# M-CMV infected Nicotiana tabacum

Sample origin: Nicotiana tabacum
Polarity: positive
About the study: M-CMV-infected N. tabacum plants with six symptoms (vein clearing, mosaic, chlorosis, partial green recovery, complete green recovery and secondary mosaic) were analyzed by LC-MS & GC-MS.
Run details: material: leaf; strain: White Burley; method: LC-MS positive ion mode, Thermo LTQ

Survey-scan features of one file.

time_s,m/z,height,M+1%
366,759.8,6.5e4,43
366,417.5,6.7e5,23
366,804.0,4.4e5,-
367,395.2,9.8e6,22
367,811.2,5.0e6,42
367,805.2,4.6e6,44
367,411.9,3.3e5,11
367,807.9,2.5e5,-
367,809.6,1.8e5,-
367,810.4,7.3e5,-
367,410.2,6.5e4,-
369,612.4,8.2e4,-
369,613.8,1.3e5,36
369,987.9,8.0e4,58
369,699.8,7.4e4,-
369,960.5,5.9e4,64
370,608.5,8.5e5,49
370,700.6,1.7e5,-
370,967.9,1.6e5,67
370,589.7,1.3e5,53
370,610.5,6.8e5,-
370,628.3,2.2e5,36
370,982.3,6.5e4,58
371,633.8,8.0e4,-
372,611.5,2.6e5,-
372,962.5,9.5e4,53
372,803.8,1.1e5,-
373,634.5,2.6e5,39
373,627.5,1.1e5,-
373,798.5,1.1e5,54
373,805.9,8.6e4,53
373,625.6,6.0e4,-
374,931.8,2.2e5,48
374,926.5,1.2e5,60
374,626.4,2.0e5,-
374,594.3,1.4e5,40
374,800.4,1.1e5,-
374,784.5,6.2e4,49
374,773.8,2.2e5,48
374,800.5,1.0e5,-
374,747.8,7.3e4,55
375,769.5,2.0e5,35
375,742.4,1.1e5,40
375,767.8,8.3e4,-
376,161.0,7.5e4,-
376,768.5,3.7e5,-
377,780.8,4.4e5,48
378,880.0,6.2e4,-
379,198.9,9.2e4,-
380,96.0,2.4e5,-
380,181.0,6.6e4,-
381,182.0,8.5e4,-
381,95.5,5.8e4,-
383,96.8,1.0e6,4
384,198.1,7.1e4,-
384,84.0,1.4e5,-
385,96.0,1.6e5,-
385,195.8,2.3e5,-
388,195.3,6.8e4,-
392,116.0,7.8e4,-
